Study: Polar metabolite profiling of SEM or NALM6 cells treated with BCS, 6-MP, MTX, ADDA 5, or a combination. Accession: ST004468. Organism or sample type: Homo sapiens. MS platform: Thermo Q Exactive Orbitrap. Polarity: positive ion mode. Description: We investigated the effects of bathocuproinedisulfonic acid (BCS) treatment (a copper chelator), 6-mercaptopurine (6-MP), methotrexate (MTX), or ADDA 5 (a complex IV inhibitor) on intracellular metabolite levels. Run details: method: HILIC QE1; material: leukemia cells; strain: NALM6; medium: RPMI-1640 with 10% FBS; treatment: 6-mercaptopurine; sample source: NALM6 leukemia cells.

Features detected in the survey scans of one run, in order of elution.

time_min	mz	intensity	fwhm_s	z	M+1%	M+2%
8.49	537.040	2.9e5	13	-	-	-
8.49	399.129	2.8e5	10	-	-	-
8.49	119.089	2.3e5	16	-	-	-
8.49	181.060	2.2e5	27	-	-	-
8.49	244.190	2.0e5	18	-	-	-
8.49	115.123	1.5e5	14	-	-	-
8.49	251.185	1.4e5	97	-	-	-
8.49	522.251	1.3e5	10	-	-	-
8.49	140.010	1.2e5	14	-	-	-
8.49	519.259	8.9e4	10	-	-	-
8.52	238.044	3.6e5	11	-	-	-
8.52	155.045	3.0e5	43	-	-	-
8.52	150.076	2.4e5	18	-	-	-
8.52	448.119	1.4e5	37	-	-	-
8.55	110.057	5.0e5	11	-	-	-
8.55	180.050	2.0e5	8	-	-	-
8.55	181.990	1.6e5	55	-	-	-
8.55	167.092	1.1e5	42	-	-	-
8.55	553.998	1.1e5	16	-	-	-
8.55	237.163	8.9e4	29	-	-	-
8.57	135.080	1.3e5	119	-	-	-
8.57	388.134	1.0e5	13	-	-	-
8.57	202.108	9.0e4	10	-	-	-
8.60	345.105	3.2e5	13	-	-	-
8.60	120.102	3.1e5	32	-	-	-
8.60	240.107	1.7e5	22	-	-	-
8.60	244.081	1.5e5	27	-	-	-
8.60	145.049	1.5e5	24	-	-	-
8.60	340.027	1.3e5	26	-	-	-
8.60	337.017	1.2e5	14	-	-	-
8.60	100.039	1.2e5	43	-	-	-
8.60	72.081	1.1e5	22	-	-	-
8.60	209.076	1.0e5	18	-	-	-
8.60	117.066	7.0e4	13	-	-	-
8.63	149.082	1.5e5	31	-	-	-
8.63	122.071	9.0e4	19	-	-	-
8.65	112.050	3.2e5	23	-	-	-
8.65	196.119	2.3e5	32	-	-	-
8.65	124.096	2.1e5	11	-	-	-
8.65	193.053	1.3e5	11	-	-	-
8.65	137.082	1.3e5	42	-	-	-
8.65	92.046	8.5e4	13	-	-	-
8.68	145.068	1.8e5	32	-	-	-
8.68	166.108	1.3e5	55	-	-	-
8.71	488.066	2.0e5	11	-	-	-
8.71	311.094	1.8e5	11	-	-	-
8.71	323.001	1.7e5	13	-	-	-
8.71	308.108	1.5e5	13	-	-	-
8.71	272.017	1.3e5	16	-	-	-
8.71	228.232	1.2e5	13	-	-	-
8.71	428.093	1.2e5	16	-	-	-
8.71	147.055	1.1e5	71	-	-	-
8.71	159.076	1.1e5	16	-	-	-
8.71	145.060	8.6e4	18	-	-	-
8.71	195.135	7.6e4	14	-	-	-
8.73	153.077	4.5e5	39	-	-	-
8.73	123.079	2.6e5	14	-	-	-
8.73	152.034	2.0e5	39	-	-	-
8.73	324.084	1.9e5	10	-	-	-
8.73	340.080	1.6e5	13	-	-	-
8.73	356.075	1.4e5	16	-	-	-
8.73	126.066	1.0e5	26	-	-	-
8.73	170.117	7.9e4	34	-	-	-
8.76	688.134	8.1e5	16	1	24	-
8.76	198.076	6.6e5	34	-	-	-
8.76	431.075	6.5e5	14	1	17	-
8.76	116.034	5.2e5	16	-	-	-
8.76	260.076	5.2e5	19	-	-	-
8.76	139.055	4.5e5	19	-	-	-
8.76	475.094	4.4e5	13	1	32	-
8.76	298.096	4.3e5	27	-	-	-
8.76	237.108	4.3e5	24	-	-	-
8.76	96.044	4.2e5	31	-	-	-
8.76	154.050	3.7e5	27	-	-	-
8.76	530.054	3.5e5	11	-	-	-
8.76	981.141	3.4e5	11	-	-	-
8.76	437.092	3.4e5	18	-	-	-
8.76	228.027	3.0e5	14	-	-	-
8.76	139.988	3.0e5	14	-	-	-
8.76	270.102	2.9e5	14	-	-	-
8.76	74.023	2.7e5	19	-	-	-
8.76	126.055	2.7e5	32	-	-	-
8.76	262.092	2.6e5	35	-	-	-
8.76	230.991	2.4e5	11	-	-	-
8.76	376.026	2.2e5	13	-	-	-
8.76	311.050	1.9e5	19	-	-	-
8.76	163.050	1.8e5	55	-	-	-
8.76	413.021	1.7e5	90	-	-	-
8.76	491.089	1.5e5	11	-	-	-
8.76	691.137	1.5e5	13	-	-	-
8.76	124.039	1.4e5	26	-	-	-
8.76	115.039	1.4e5	26	-	-	-
8.76	152.016	1.3e5	27	-	-	-
8.76	376.097	1.3e5	10	-	-	-
8.76	660.146	1.3e5	27	-	-	-
8.76	181.014	1.2e5	16	-	-	-
8.76	239.138	1.2e5	74	-	-	-
8.76	164.080	1.1e5	16	-	-	-
8.76	141.983	7.8e4	13	-	-	-
8.79	413.064	7.1e5	13	-	-	-
8.79	397.069	7.0e5	18	-	-	-
8.79	433.090	6.3e5	14	1	27	-
8.79	234.097	6.1e5	18	-	-	-
8.79	261.071	5.7e5	14	-	-	-
8.79	560.078	4.8e5	8	-	-	-
8.79	505.107	3.6e5	13	-	-	-
8.79	279.082	3.5e5	11	-	-	-
8.79	953.152	3.2e5	16	-	-	-
8.79	309.079	3.1e5	11	-	-	-
8.79	197.063	2.8e5	16	-	-	-
8.79	505.099	2.7e5	11	-	-	-
8.79	441.059	2.7e5	18	-	-	-
8.79	788.614	2.5e5	13	-	-	-
8.79	336.140	2.3e5	16	-	-	-
8.79	543.025	2.2e5	16	-	-	-
8.79	150.055	1.9e5	76	-	-	-
8.79	493.075	1.9e5	18	-	-	-
8.79	272.999	1.5e5	13	-	-	-
8.79	189.196	1.3e5	34	-	-	-
8.79	352.320	1.2e5	35	-	-	-
8.79	304.102	1.2e5	19	-	-	-
8.79	135.101	1.1e5	32	-	-	-
8.79	170.081	1.1e5	18	-	-	-
8.79	430.037	1.1e5	8	-	-	-
8.79	215.074	1.0e5	16	-	-	-
8.79	412.390	9.8e4	10	-	-	-
8.79	172.133	9.8e4	18	-	-	-
8.79	322.124	9.5e4	10	-	-	-
8.79	328.123	8.4e4	16	-	-	-
8.84	202.108	5.2e4	11	-	-	-
8.87	479.086	5.7e5	16	-	-	-
8.87	292.113	4.1e5	21	-	-	-
8.87	454.119	3.3e5	16	-	-	-
8.87	435.219	2.9e5	34	-	-	-
8.87	173.020	2.6e5	14	-	-	-
8.87	379.059	2.6e5	19	-	-	-
8.87	500.066	2.4e5	13	-	-	-
8.87	140.034	2.4e5	100	-	-	-
8.87	315.080	2.3e5	27	-	-	-
8.87	181.097	2.2e5	10	-	-	-
8.87	321.044	1.9e5	8	-	-	-
8.87	398.082	1.6e5	10	-	-	-
8.87	351.043	1.5e5	26	-	-	-
8.87	179.063	1.5e5	132	-	-	-
8.87	192.067	1.2e5	15	-	-	-
8.87	410.374	1.2e5	27	-	-	-
8.87	181.069	1.2e5	27	-	-	-
8.87	423.124	1.1e5	94	-	-	-
8.87	174.128	9.9e4	78	-	-	-
8.87	356.167	9.9e4	18	-	-	-
8.87	116.107	9.5e4	13	-	-	-
8.87	150.127	9.4e4	10	-	-	-
8.89	338.119	5.9e5	44	-	-	-
8.89	518.256	5.1e5	31	1	46	-
8.89	602.155	1.7e5	21	-	-	-
8.89	187.023	1.2e5	23	-	-	-
8.89	277.055	8.6e4	13	-	-	-
8.92	721.506	3.5e5	34	-	-	-
8.92	506.256	2.9e5	35	-	-	-
8.92	438.221	2.8e5	32	-	-	-
8.92	386.162	2.5e5	29	-	-	-
8.92	489.114	1.7e5	10	-	-	-
8.92	370.167	1.7e5	52	-	-	-
8.92	218.113	1.5e5	13	-	-	-
8.92	350.119	1.4e5	18	-	-	-
8.92	448.047	1.4e5	11	-	-	-
8.92	270.044	1.3e5	16	-	-	-
8.92	338.156	1.3e5	32	-	-	-
8.92	143.033	1.2e5	8	-	-	-
8.92	378.169	1.2e5	32	-	-	-
8.92	404.130	9.9e4	10	-	-	-
8.92	360.101	9.8e4	8	-	-	-
8.92	169.097	9.8e4	24	-	-	-
8.92	503.230	9.2e4	18	-	-	-
8.92	230.027	8.2e4	13	-	-	-
8.95	339.069	2.3e5	18	-	-	-
9.00	461.358	2.2e5	37	-	-	-
9.03	166.127	2.1e5	23	-	-	-
9.03	163.058	1.9e5	39	-	-	-
9.03	182.165	1.5e5	32	-	-	-
9.03	176.082	1.3e5	15	-	-	-
9.03	223.092	1.2e5	58	-	-	-
9.03	202.118	1.1e5	8	-	-	-
9.03	452.245	1.0e5	29	-	-	-
9.06	124.082	5.2e5	21	-	-	-
9.06	112.075	1.1e5	23	-	-	-
9.06	198.060	8.8e4	15	-	-	-
9.06	99.055	7.6e4	15	-	-	-
9.08	205.081	6.0e5	23	-	-	-
9.08	75.055	5.8e5	95	-	-	-
9.08	273.119	5.4e5	16	-	-	-
9.08	166.080	4.2e5	21	-	-	-
9.08	256.093	4.0e5	27	-	-	-
9.08	166.014	3.6e5	18	-	-	-
9.08	166.082	3.4e5	15	-	-	-
9.08	156.029	2.8e5	37	-	-	-
9.08	444.379	2.5e5	27	-	-	-
9.08	384.093	2.2e5	19	-	-	-
9.08	205.191	1.8e5	34	-	-	-
9.08	200.183	1.4e5	40	-	-	-
9.08	85.028	1.3e5	31	-	-	-
9.08	237.196	1.0e5	16	-	-	-
9.08	433.331	8.9e4	11	-	-	-
9.08	393.102	8.6e4	15	-	-	-
9.11	167.068	6.6e5	18	-	-	-
9.11	166.061	6.3e5	13	-	-	-
9.11	391.134	4.7e5	11	-	-	-
9.11	113.107	4.6e5	23	-	-	-
9.11	265.103	4.5e5	50	-	-	-
9.11	248.124	4.4e5	32	-	-	-
9.11	276.119	4.2e5	18	-	-	-
9.11	310.112	3.9e5	18	-	-	-
9.11	315.058	3.8e5	13	-	-	-
9.11	238.092	3.2e5	32	-	-	-
9.11	295.113	3.2e5	34	-	-	-
9.11	166.058	3.0e5	19	-	-	-
9.11	277.150	2.9e5	15	-	-	-
9.11	403.118	2.7e5	18	-	-	-
9.11	190.070	2.7e5	31	-	-	-
9.11	302.087	2.7e5	19	-	-	-
9.11	366.083	2.6e5	11	-	-	-
9.11	652.053	2.6e5	13	-	-	-
9.11	72.044	2.5e5	16	-	-	-
9.11	127.050	2.1e5	24	-	-	-
9.11	215.102	2.1e5	52	-	-	-
9.11	247.087	2.1e5	29	-	-	-
9.11	188.103	2.1e5	13	-	-	-
9.11	352.087	2.0e5	34	-	-	-
9.11	212.043	2.0e5	15	-	-	-
9.11	166.084	1.9e5	23	-	-	-
9.11	722.508	1.8e5	32	-	-	-
9.11	178.122	1.8e5	135	-	-	-
9.11	166.088	1.6e5	11	-	-	-
9.11	166.056	1.6e5	18	-	-	-
9.11	167.154	1.5e5	81	-	-	-
9.11	194.117	1.5e5	139	-	-	-
9.11	450.018	1.4e5	10	-	-	-
9.11	255.008	1.4e5	29	-	-	-
9.11	150.064	1.4e5	24	-	-	-
9.11	160.097	1.4e5	13	-	-	-
9.11	186.095	1.3e5	74	-	-	-
9.11	115.123	1.3e5	35	-	-	-
9.11	219.056	1.3e5	70	-	-	-
9.11	189.087	1.2e5	32	-	-	-
9.11	283.078	1.2e5	63	-	-	-
9.11	128.070	1.2e5	39	-	-	-
9.11	433.108	1.1e5	60	-	-	-
9.11	175.071	1.1e5	48	-	-	-
9.11	152.070	1.1e5	63	-	-	-
9.11	361.124	1.1e5	13	-	-	-
9.11	202.180	1.1e5	42	-	-	-
9.11	354.227	1.0e5	31	-	-	-
9.11	282.132	1.0e5	8	-	-	-
9.11	151.086	1.0e5	71	-	-	-
9.11	445.177	9.9e4	18	-	-	-
9.14	405.009	6.0e5	13	-	-	-
9.14	303.082	5.2e5	32	-	-	-
9.14	625.114	3.7e5	11	-	-	-
9.14	351.103	3.7e5	24	-	-	-
9.14	422.035	3.1e5	13	-	-	-
9.14	312.114	3.0e5	48	-	-	-
9.14	615.153	2.4e5	18	-	-	-
9.14	449.104	2.1e5	18	-	-	-
9.14	228.050	2.1e5	16	-	-	-
9.14	448.119	1.9e5	11	-	-	-
9.14	260.052	1.8e5	13	-	-	-
9.14	461.206	1.7e5	70	-	-	-
9.14	348.070	1.7e5	11	-	-	-
9.14	157.097	1.6e5	13	-	-	-
9.14	196.006	1.5e5	73	-	-	-
9.14	292.102	1.4e5	16	-	-	-
9.14	267.083	1.4e5	65	-	-	-
9.14	431.092	1.4e5	42	-	-	-
9.14	347.108	1.2e5	26	-	-	-
9.14	148.054	1.2e5	23	-	-	-
9.14	208.081	1.2e5	40	-	-	-
9.14	426.991	1.0e5	10	-	-	-
9.14	228.232	9.2e4	21	-	-	-
9.14	646.043	8.4e4	10	-	-	-
9.16	100.112	4.8e5	58	-	-	-
9.16	289.102	2.3e5	52	-	-	-
9.16	166.015	2.1e5	10	-	-	-
9.16	419.113	2.0e5	45	-	-	-
9.16	788.614	1.7e5	21	-	-	-
9.16	362.157	1.6e5	29	-	-	-
9.16	214.118	1.5e5	65	-	-	-
9.16	272.076	1.4e5	11	-	-	-
9.16	522.251	1.4e5	26	-	-	-
9.16	621.058	1.3e5	18	-	-	-
9.16	292.066	1.1e5	86	-	-	-
9.16	239.148	1.1e5	68	-	-	-
9.16	138.091	1.1e5	32	-	-	-
9.16	312.126	9.8e4	31	-	-	-
9.19	380.167	4.0e5	65	-	-	-
9.19	151.050	8.4e4	31	-	-	-
9.22	233.084	2.6e5	36	-	-	-
9.22	463.119	2.5e5	23	-	-	-
9.22	324.058	2.3e5	11	-	-	-
9.22	341.098	1.5e5	11	-	-	-
9.22	350.156	1.5e5	74	-	-	-
9.22	408.113	1.4e5	37	-	-	-
9.22	359.108	1.3e5	32	-	-	-
9.22	317.097	1.1e5	21	-	-	-
9.22	194.066	1.0e5	24	-	-	-
9.22	290.098	9.5e4	13	-	-	-
9.22	452.103	8.6e4	10	-	-	-
9.24	340.087	4.5e5	19	-	-	-
9.24	255.064	3.7e5	13	-	-	-
9.24	309.092	2.5e5	23	-	-	-
9.24	545.048	1.9e5	14	-	-	-
9.24	174.997	1.0e5	19	-	-	-
9.24	380.118	9.7e4	18	-	-	-
9.24	312.092	9.6e4	32	-	-	-
9.24	209.076	9.5e4	26	-	-	-
9.24	233.065	9.4e4	34	-	-	-
9.27	251.087	8.1e5	10	-	-	-
9.27	322.076	7.8e5	32	-	-	-
9.27	384.077	7.6e5	6	-	-	-
9.27	446.094	5.5e5	13	-	-	-
9.27	385.060	4.8e5	6	-	-	-
9.27	366.066	4.6e5	18	-	-	-
9.27	221.076	4.3e5	63	-	-	-
9.27	184.081	3.7e5	16	-	-	-
9.27	305.097	3.6e5	27	-	-	-
9.27	233.076	2.7e5	31	-	-	-
9.27	420.098	2.4e5	14	-	-	-
9.27	358.097	2.3e5	36	-	-	-
9.27	462.054	2.1e5	13	-	-	-
9.27	120.044	2.0e5	89	-	-	-
9.27	301.066	2.0e5	16	-	-	-
9.27	365.069	1.8e5	31	-	-	-
9.27	410.073	1.7e5	21	-	-	-
9.27	426.124	1.7e5	39	-	-	-
9.27	187.071	1.7e5	32	-	-	-
9.27	360.113	1.6e5	21	-	-	-
9.27	215.066	1.6e5	23	-	-	-
9.27	297.100	1.6e5	10	-	-	-
9.27	411.124	1.5e5	21	-	-	-
9.27	287.087	1.5e5	24	-	-	-
9.27	423.016	1.5e5	11	-	-	-
9.27	190.034	1.4e5	41	-	-	-
9.27	259.056	1.3e5	11	-	-	-
9.27	118.050	1.3e5	21	-	-	-
9.27	286.055	1.3e5	16	-	-	-
9.27	274.055	1.2e5	14	-	-	-
9.27	378.102	1.2e5	44	-	-	-
9.27	148.066	1.2e5	13	-	-	-
9.27	231.061	1.2e5	11	-	-	-
9.27	364.087	1.1e5	28	-	-	-
9.27	425.053	1.1e5	8	-	-	-
9.27	353.107	1.1e5	37	-	-	-
9.27	190.107	1.1e5	28	-	-	-
9.27	348.092	1.1e5	39	-	-	-
9.27	393.113	1.0e5	36	-	-	-
9.27	154.990	7.3e4	13	-	-	-
9.30	174.039	5.8e5	23	-	-	-
9.30	240.050	2.1e5	19	-	-	-
9.30	224.055	1.7e5	32	-	-	-
9.30	246.060	1.2e5	49	-	-	-
9.30	100.039	1.0e5	23	-	-	-
9.30	406.097	1.0e5	44	-	-	-
9.30	126.066	8.0e4	47	-	-	-
9.33	390.064	7.6e5	29	-	-	-
9.33	230.065	6.7e5	42	-	-	-
9.33	367.098	5.7e5	71	-	-	-
9.33	124.082	5.3e5	11	-	-	-
9.33	324.092	4.9e5	37	-	-	-
9.33	264.071	4.8e5	39	-	-	-
9.33	276.071	4.5e5	37	-	-	-
9.33	177.065	3.9e5	23	-	-	-
9.33	195.076	3.9e5	29	-	-	-
9.33	242.065	3.8e5	27	-	-	-
9.33	386.119	3.4e5	18	-	-	-
9.33	234.060	3.3e5	21	-	-	-
9.33	235.092	3.2e5	27	-	-	-
9.33	173.055	3.1e5	23	-	-	-
9.33	114.055	2.9e5	89	-	-	-
9.33	365.118	2.8e5	26	-	-	-
9.33	254.087	2.7e5	15	-	-	-
9.33	305.050	2.0e5	24	-	-	-
9.33	289.066	1.8e5	19	-	-	-
9.33	216.050	1.7e5	27	-	-	-
9.33	252.071	1.6e5	18	-	-	-
9.33	965.099	1.5e5	13	-	-	-
9.33	189.050	1.4e5	24	-	-	-
9.33	170.044	1.3e5	39	-	-	-
9.33	427.087	1.2e5	18	-	-	-
9.33	206.044	1.2e5	23	-	-	-
9.33	424.108	1.2e5	52	-	-	-
9.33	279.082	1.2e5	8	-	-	-
9.33	304.048	1.2e5	10	-	-	-
9.33	337.030	1.1e5	23	-	-	-
9.33	227.066	1.1e5	60	-	-	-
9.33	215.055	1.1e5	19	-	-	-
9.33	144.029	1.1e5	34	-	-	-
9.33	451.050	1.0e5	16	-	-	-
9.33	169.977	9.3e4	16	-	-	-
9.33	237.163	8.9e4	14	-	-	-
9.33	152.016	8.5e4	111	-	-	-
9.33	243.049	7.6e4	15	-	-	-
